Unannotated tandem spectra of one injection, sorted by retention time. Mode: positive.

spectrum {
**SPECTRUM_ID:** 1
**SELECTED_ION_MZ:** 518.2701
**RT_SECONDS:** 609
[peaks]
- 70.0650 (9)
- 189.0853 (16)
- 198.1278 (4)
- 199.1039 (9)
- 226.1200 (10)
- 238.1179 (4)
- 269.1538 (4)
- 300.1161 (6)
- 396.1882 (7)
- 414.2285 (7)
- 433.7278 (8)
- 447.2087 (4)
- 474.7421 (4)
- 494.2783 (10)
- 496.7731 (4)
- 500.7491 (5)
- 509.2777 (4)
- 509.7553 (9)
- 510.2585 (8)
- 511.3090 (4)
- 512.2874 (5)
- 518.2662 (100)
}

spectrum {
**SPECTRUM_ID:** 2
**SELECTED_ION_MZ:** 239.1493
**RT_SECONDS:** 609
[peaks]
- 89.0615 (52)
- 123.0072 (3)
- 133.0868 (100)
- 151.0350 (4)
- 151.0983 (13)
- 177.1119 (28)
- 193.0496 (7)
- 195.1273 (18)
- 221.0856 (4)
}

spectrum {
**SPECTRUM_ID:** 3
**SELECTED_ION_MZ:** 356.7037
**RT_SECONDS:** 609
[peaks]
- 70.0666 (18)
- 75.0454 (5)
- 86.0968 (15)
- 127.0891 (3)
- 129.1046 (17)
- 133.0657 (5)
- 155.0850 (6)
- 157.0883 (4)
- 172.1153 (4)
- 187.1087 (100)
- 209.1051 (6)
- 226.1582 (18)
- 242.1570 (5)
- 244.1278 (16)
- 244.1385 (42)
- 244.1634 (5)
- 268.9822 (7)
- 268.9984 (7)
- 329.2047 (8)
- 341.1485 (22)
- 356.7014 (17)
}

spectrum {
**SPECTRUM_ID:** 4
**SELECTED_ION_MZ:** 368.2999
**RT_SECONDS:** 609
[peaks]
- 130.1602 (100)
- 177.1054 (4)
- 266.1281 (7)
- 281.1147 (3)
- 333.1192 (4)
}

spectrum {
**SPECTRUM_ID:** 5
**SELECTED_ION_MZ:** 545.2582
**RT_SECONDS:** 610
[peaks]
- 143.0801 (3)
- 171.0768 (12)
- 189.0874 (5)
- 205.0880 (3)
- 242.1138 (5)
- 300.1253 (4)
- 318.1313 (100)
- 372.1913 (4)
- 375.1549 (14)
- 375.1733 (5)
- 417.2092 (8)
- 431.2123 (6)
- 481.2264 (5)
- 527.2422 (4)
- 527.3005 (4)
- 536.2382 (3)
- 545.2602 (8)
}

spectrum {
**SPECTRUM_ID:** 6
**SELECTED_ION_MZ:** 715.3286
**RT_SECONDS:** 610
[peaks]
- 171.0773 (14)
- 188.1050 (8)
- 189.0875 (5)
- 242.1162 (17)
- 242.1490 (3)
- 286.1387 (10)
- 288.1560 (100)
- 299.1450 (5)
- 300.1275 (3)
- 307.1706 (6)
- 353.1424 (5)
- 355.1753 (4)
- 357.1396 (6)
- 382.1718 (3)
- 400.1895 (7)
- 400.2075 (3)
- 428.1791 (39)
- 481.2367 (7)
- 499.2394 (5)
- 499.2895 (5)
- 511.2375 (4)
- 527.2385 (3)
- 527.2662 (8)
- 529.2635 (95)
- 679.2994 (6)
- 697.3121 (12)
- 697.3375 (4)
- 715.3320 (83)
}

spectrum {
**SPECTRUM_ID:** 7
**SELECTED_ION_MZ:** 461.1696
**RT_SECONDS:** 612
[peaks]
- 70.0667 (11)
- 86.0980 (18)
- 129.1019 (12)
- 171.0770 (12)
- 172.0813 (8)
- 187.1099 (21)
- 199.1820 (25)
- 201.1219 (10)
- 215.0942 (10)
- 217.0814 (9)
- 227.1752 (14)
- 229.1170 (19)
- 233.1161 (26)
- 235.0928 (11)
- 244.1339 (11)
- 247.1303 (31)
- 272.1260 (23)
- 273.1268 (29)
- 290.1375 (77)
- 291.1381 (100)
- 317.1104 (9)
- 328.1854 (15)
- 342.2072 (15)
- 355.0770 (8)
- 368.1372 (9)
- 388.1475 (78)
- 443.1439 (8)
- 461.1693 (28)
}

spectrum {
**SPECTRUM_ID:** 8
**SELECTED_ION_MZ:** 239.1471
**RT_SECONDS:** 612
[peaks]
- 89.0622 (62)
- 133.0886 (100)
- 151.0976 (11)
- 177.1166 (28)
- 195.1250 (13)
- 221.1406 (7)
}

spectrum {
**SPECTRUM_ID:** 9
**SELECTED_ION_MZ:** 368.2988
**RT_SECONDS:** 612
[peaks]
- 120.0769 (5)
- 130.1586 (100)
- 175.1159 (4)
- 177.1027 (7)
- 266.1283 (14)
- 281.0959 (4)
- 310.8130 (15)
- 350.1883 (3)
- 361.1771 (3)
}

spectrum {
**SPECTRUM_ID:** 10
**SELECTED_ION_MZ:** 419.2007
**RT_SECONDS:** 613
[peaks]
- 70.0659 (11)
- 116.0711 (11)
- 130.1501 (10)
- 149.0196 (14)
- 169.0614 (46)
- 176.0834 (13)
- 198.0935 (21)
- 203.1006 (8)
- 212.1182 (10)
- 226.0828 (58)
- 231.1046 (10)
- 245.0650 (8)
- 250.0797 (8)
- 269.1488 (17)
- 278.1529 (100)
- 283.1011 (26)
- 285.1596 (9)
- 329.1903 (92)
- 330.1924 (23)
- 341.1541 (34)
- 347.1627 (41)
- 380.1734 (13)
- 390.7084 (10)
- 398.1913 (13)
- 401.1642 (24)
- 408.2427 (14)
- 410.1960 (34)
- 419.2015 (31)
}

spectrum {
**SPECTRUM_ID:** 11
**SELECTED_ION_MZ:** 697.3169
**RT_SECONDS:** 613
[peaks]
- 127.0862 (3)
- 155.0807 (4)
- 171.0787 (2)
- 268.1435 (2)
- 284.1378 (1)
- 300.1252 (2)
- 325.1501 (3)
- 355.1623 (2)
- 369.1953 (4)
- 373.1821 (10)
- 397.1801 (5)
- 430.2008 (1)
- 454.1926 (4)
- 471.2448 (2)
- 511.2301 (3)
- 511.2497 (2)
- 533.2560 (4)
- 543.2457 (25)
- 551.2532 (9)
- 608.2632 (2)
- 608.2768 (5)
- 626.2661 (2)
- 640.2974 (16)
- 640.3478 (1)
- 679.3084 (3)
- 679.3251 (7)
- 679.3531 (2)
- 697.3082 (100)
}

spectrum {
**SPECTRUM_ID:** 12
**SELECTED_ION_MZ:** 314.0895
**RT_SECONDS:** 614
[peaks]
- 97.0291 (15)
- 136.0621 (100)
- 143.0184 (5)
- 164.0619 (18)
- 179.0341 (13)
- 199.1066 (6)
- 199.1395 (4)
- 248.0680 (4)
- 267.0942 (5)
- 268.0658 (9)
- 278.0742 (5)
- 296.0720 (6)
- 296.0887 (39)
}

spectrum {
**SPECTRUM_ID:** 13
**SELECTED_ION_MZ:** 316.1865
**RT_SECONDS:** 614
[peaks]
- 69.0701 (4)
- 70.0670 (6)
- 86.0973 (17)
- 116.0706 (64)
- 136.0624 (37)
- 162.0770 (4)
- 173.1294 (100)
- 181.1338 (4)
- 185.1082 (15)
- 199.1909 (23)
- 200.1462 (5)
- 201.1040 (5)
- 201.1240 (46)
- 203.1109 (4)
- 203.1373 (8)
- 216.1252 (9)
- 219.1308 (5)
- 227.1645 (6)
- 227.1813 (5)
- 228.1400 (8)
- 239.1628 (8)
- 240.1353 (5)
- 243.1392 (4)
- 270.0630 (5)
- 270.1094 (5)
- 282.0578 (4)
- 298.0857 (17)
- 316.1903 (53)
}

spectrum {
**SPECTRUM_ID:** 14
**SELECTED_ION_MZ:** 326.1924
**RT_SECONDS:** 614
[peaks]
- 70.0717 (80)
- 72.0883 (12)
- 84.0841 (33)
- 86.0972 (43)
- 110.0703 (22)
- 129.1014 (73)
- 133.0754 (33)
- 136.0700 (33)
- 175.0637 (19)
- 183.1493 (82)
- 211.1424 (62)
- 233.9974 (33)
- 239.1555 (11)
- 246.1906 (11)
- 251.1501 (17)
- 263.1339 (46)
- 265.0219 (81)
- 280.0752 (24)
- 280.0905 (36)
- 280.1129 (24)
- 280.1252 (66)
- 280.1732 (12)
- 285.0150 (60)
- 298.1780 (49)
- 308.1431 (94)
- 308.1698 (38)
- 308.2057 (100)
- 322.1879 (38)
}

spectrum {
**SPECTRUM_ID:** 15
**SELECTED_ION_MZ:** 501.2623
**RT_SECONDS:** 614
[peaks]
- 70.0660 (11)
- 155.0779 (17)
- 171.0768 (15)
- 173.0556 (10)
- 183.1525 (24)
- 212.1085 (11)
- 215.1394 (100)
- 216.1016 (10)
- 226.1241 (16)
- 251.1150 (12)
- 263.1382 (15)
- 269.1284 (26)
- 272.1661 (23)
- 274.1481 (21)
- 303.1331 (17)
- 311.2184 (27)
- 339.2015 (21)
- 355.1989 (23)
- 373.2071 (59)
- 373.2228 (21)
- 379.6948 (12)
- 380.1786 (16)
- 386.2042 (15)
- 396.2367 (12)
- 412.2320 (12)
- 416.1979 (23)
- 439.2439 (11)
- 483.2614 (52)
}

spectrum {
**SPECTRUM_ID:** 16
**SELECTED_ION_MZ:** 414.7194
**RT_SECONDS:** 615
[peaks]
- 86.0996 (38)
- 169.1018 (22)
- 171.0769 (25)
- 171.1481 (18)
- 226.1143 (23)
- 226.1476 (21)
- 226.1680 (29)
- 227.1261 (26)
- 231.0981 (28)
- 242.1471 (17)
- 243.1549 (21)
- 244.1328 (100)
- 244.1602 (20)
- 245.1310 (82)
- 245.1638 (18)
- 253.0816 (24)
- 268.1257 (22)
- 287.1888 (18)
- 294.1485 (23)
- 301.1429 (18)
- 301.1583 (22)
- 302.1601 (36)
- 311.2129 (36)
- 312.2078 (21)
- 340.2164 (21)
- 397.2339 (47)
- 405.6725 (21)
- 414.7255 (34)
}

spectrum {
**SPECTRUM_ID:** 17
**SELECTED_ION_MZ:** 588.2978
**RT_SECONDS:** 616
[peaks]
- 171.0767 (5)
- 230.1136 (6)
- 254.1184 (8)
- 271.1351 (3)
- 272.1228 (14)
- 325.1531 (9)
- 343.1619 (14)
- 382.1821 (4)
- 382.2094 (5)
- 400.1858 (39)
- 400.2260 (3)
- 414.2402 (6)
- 418.1957 (100)
- 442.2238 (7)
- 442.2487 (3)
- 485.2611 (5)
- 485.3017 (4)
- 495.2637 (5)
- 513.2736 (8)
- 570.3009 (4)
- 588.2932 (32)
}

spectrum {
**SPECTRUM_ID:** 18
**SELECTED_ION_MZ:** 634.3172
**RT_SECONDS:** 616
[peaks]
- 171.0797 (3)
- 242.1496 (5)
- 260.1639 (11)
- 412.2064 (4)
- 412.2267 (7)
- 430.2322 (77)
- 634.3215 (100)
}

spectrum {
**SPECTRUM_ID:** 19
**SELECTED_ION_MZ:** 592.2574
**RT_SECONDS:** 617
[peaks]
- 70.0663 (14)
- 155.0827 (10)
- 173.0923 (58)
- 221.1330 (12)
- 244.1387 (17)
- 251.1407 (13)
- 256.1246 (8)
- 260.1269 (100)
- 279.1276 (11)
- 279.1433 (8)
- 341.1526 (23)
- 357.1649 (9)
- 378.1372 (16)
- 378.1577 (11)
- 380.1469 (8)
- 398.1519 (9)
- 398.1985 (10)
- 400.2025 (8)
- 456.1740 (9)
- 467.1899 (8)
- 479.1837 (12)
- 508.2372 (21)
- 508.2569 (9)
- 525.1895 (7)
- 538.2703 (21)
- 543.2180 (27)
- 574.2516 (8)
- 583.2632 (11)
}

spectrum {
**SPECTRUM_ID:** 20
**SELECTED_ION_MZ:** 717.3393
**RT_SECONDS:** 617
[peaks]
- 143.0820 (8)
- 171.0800 (9)
- 256.1712 (9)
- 284.1585 (26)
- 286.1461 (8)
- 355.2134 (17)
- 367.1956 (19)
- 401.1747 (7)
- 430.2295 (100)
- 525.2584 (17)
- 535.2458 (15)
- 543.2447 (8)
- 543.2728 (6)
- 547.1995 (6)
- 571.2567 (21)
- 571.2685 (19)
- 571.3027 (38)
- 590.2764 (16)
- 597.2773 (8)
- 624.2795 (12)
- 642.2975 (25)
- 651.1357 (9)
- 673.2936 (23)
- 673.3096 (10)
- 681.2916 (7)
- 699.3679 (22)
- 708.3492 (7)
- 717.3348 (95)
}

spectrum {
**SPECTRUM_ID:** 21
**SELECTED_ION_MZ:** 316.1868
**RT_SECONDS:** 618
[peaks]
- 70.0640 (8)
- 86.0979 (7)
- 97.0266 (10)
- 116.0698 (71)
- 129.1001 (24)
- 133.0840 (5)
- 136.0607 (19)
- 173.1271 (100)
- 183.1112 (6)
- 185.0874 (14)
- 186.1064 (12)
- 189.0949 (6)
- 201.1173 (17)
- 201.1294 (24)
- 215.1457 (9)
- 224.0613 (8)
- 227.1414 (16)
- 227.1583 (10)
- 227.1807 (8)
- 228.1381 (18)
- 228.1489 (47)
- 239.1533 (10)
- 240.1351 (23)
- 242.0862 (7)
- 245.1096 (7)
- 270.1122 (5)
- 298.0778 (19)
- 298.1329 (16)
}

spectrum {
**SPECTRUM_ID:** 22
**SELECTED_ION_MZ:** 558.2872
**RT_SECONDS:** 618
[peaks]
- 129.0629 (5)
- 155.0833 (5)
- 187.1029 (5)
- 189.0850 (37)
- 197.1284 (14)
- 226.1187 (6)
- 229.1365 (5)
- 244.1320 (3)
- 254.1559 (8)
- 257.1247 (40)
- 268.1658 (28)
- 271.1816 (4)
- 285.1902 (10)
- 299.1764 (17)
- 299.1935 (5)
- 324.2133 (7)
- 325.1886 (20)
- 325.2137 (4)
- 327.1583 (6)
- 342.2152 (100)
- 352.2119 (8)
- 370.2095 (84)
- 407.2023 (3)
- 430.2383 (4)
- 443.2058 (3)
- 483.2538 (3)
- 540.2872 (4)
- 558.2933 (19)
}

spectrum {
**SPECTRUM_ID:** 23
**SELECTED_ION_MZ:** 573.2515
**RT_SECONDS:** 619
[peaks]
- 70.0665 (14)
- 155.0787 (25)
- 187.0741 (9)
- 189.0978 (9)
- 215.1353 (100)
- 215.1490 (20)
- 268.1285 (9)
- 272.1616 (83)
- 302.1113 (16)
- 337.1913 (24)
- 341.1136 (13)
- 355.2007 (11)
- 357.2206 (13)
- 359.1122 (16)
- 383.1972 (13)
- 385.2015 (11)
- 385.2180 (22)
- 463.7235 (10)
- 470.2052 (10)
- 480.2222 (10)
- 482.2061 (10)
- 509.2148 (10)
- 515.7497 (34)
- 527.2117 (10)
- 537.2107 (9)
- 537.2603 (16)
- 553.2810 (11)
- 555.2607 (11)
}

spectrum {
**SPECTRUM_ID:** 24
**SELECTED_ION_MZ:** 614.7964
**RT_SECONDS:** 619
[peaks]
- 70.0666 (10)
- 127.0865 (26)
- 155.0823 (18)
- 171.0765 (12)
- 186.0807 (11)
- 229.1319 (10)
- 246.1102 (100)
- 257.1266 (52)
- 268.1619 (19)
- 299.1704 (33)
- 325.1778 (15)
- 325.1953 (11)
- 342.2135 (89)
- 370.2153 (84)
- 386.2107 (9)
- 412.1797 (9)
- 414.2059 (9)
- 465.2207 (9)
- 471.2253 (10)
- 483.2503 (12)
- 525.2125 (10)
- 584.2933 (13)
- 586.2745 (13)
- 597.2996 (17)
- 602.2804 (8)
- 602.3173 (39)
- 603.3240 (16)
- 614.7900 (64)
}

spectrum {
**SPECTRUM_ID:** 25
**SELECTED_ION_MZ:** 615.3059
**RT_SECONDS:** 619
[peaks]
- 127.0848 (14)
- 129.1006 (6)
- 155.0810 (16)
- 186.0855 (9)
- 197.1315 (7)
- 214.1576 (6)
- 229.1316 (8)
- 246.1101 (100)
- 257.1251 (48)
- 268.1711 (12)
- 299.1606 (7)
- 299.1746 (11)
- 304.1526 (6)
- 325.1823 (9)
- 325.2079 (12)
- 342.2181 (97)
- 370.2100 (76)
- 483.2693 (13)
- 487.2494 (6)
- 489.2660 (9)
- 521.2350 (8)
- 538.2745 (7)
- 541.2607 (7)
- 602.2968 (13)
- 603.3409 (13)
- 606.3061 (6)
- 606.8066 (7)
- 615.3148 (36)
}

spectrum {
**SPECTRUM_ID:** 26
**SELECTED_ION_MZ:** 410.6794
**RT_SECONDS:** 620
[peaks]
- 70.0664 (27)
- 74.0614 (11)
- 86.1008 (15)
- 131.0842 (18)
- 141.0682 (15)
- 159.0781 (15)
- 209.0977 (16)
- 229.1682 (20)
- 268.1529 (10)
- 332.1395 (13)
- 347.1240 (17)
- 347.1717 (13)
- 360.1495 (23)
- 373.2086 (11)
- 401.6727 (22)
- 402.6825 (20)
- 410.6820 (100)
}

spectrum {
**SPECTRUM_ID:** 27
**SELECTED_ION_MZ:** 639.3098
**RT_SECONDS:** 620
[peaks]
- 339.1707 (9)
- 341.1862 (15)
- 396.1925 (19)
- 467.2267 (3)
- 496.2546 (5)
- 511.2514 (100)
- 524.2420 (10)
- 639.3110 (20)
}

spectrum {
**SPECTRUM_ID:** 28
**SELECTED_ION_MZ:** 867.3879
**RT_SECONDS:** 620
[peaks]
- 414.2039 (7)
- 438.1987 (6)
- 511.2505 (52)
- 568.2761 (3)
- 606.2883 (8)
- 681.3234 (100)
- 867.3950 (36)
}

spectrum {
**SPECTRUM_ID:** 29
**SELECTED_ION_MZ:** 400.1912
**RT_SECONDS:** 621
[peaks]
- 70.0689 (100)
- 102.0543 (34)
- 130.0499 (45)
- 148.0568 (60)
- 155.0815 (63)
- 170.0483 (65)
- 187.0731 (61)
- 187.0996 (75)
- 189.1057 (36)
- 191.0638 (60)
- 205.0810 (89)
- 205.0921 (41)
- 212.1200 (57)
- 226.1175 (59)
- 230.1231 (66)
- 243.1063 (35)
- 260.1713 (63)
- 266.0803 (37)
- 311.1748 (39)
- 327.1740 (51)
- 369.2195 (75)
- 370.1736 (43)
- 372.2253 (33)
- 391.2222 (44)
}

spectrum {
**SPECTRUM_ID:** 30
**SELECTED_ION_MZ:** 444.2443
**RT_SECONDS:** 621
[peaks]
- 70.0686 (14)
- 183.1449 (49)
- 209.0877 (6)
- 211.1428 (19)
- 211.1548 (6)
- 217.1232 (44)
- 226.1352 (10)
- 228.1404 (10)
- 229.1554 (41)
- 230.1231 (8)
- 239.1519 (7)
- 241.1283 (7)
- 244.1611 (9)
- 256.1284 (52)
- 268.1740 (14)
- 286.1786 (100)
- 328.1611 (16)
- 329.1841 (12)
- 341.2168 (86)
- 341.2461 (13)
- 343.1926 (10)
- 369.2159 (32)
- 380.1994 (13)
- 414.2161 (16)
- 426.2359 (14)
- 426.2547 (7)
- 427.2321 (9)
- 444.2444 (57)
}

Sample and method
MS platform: TripleTOF 5600
Material: culture medium
Treatment: 1 M NaCl (optimal)
Method: TripleTOF 5600+ positive, Phenyl-Hexyl nanoLC
Run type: medium control
Data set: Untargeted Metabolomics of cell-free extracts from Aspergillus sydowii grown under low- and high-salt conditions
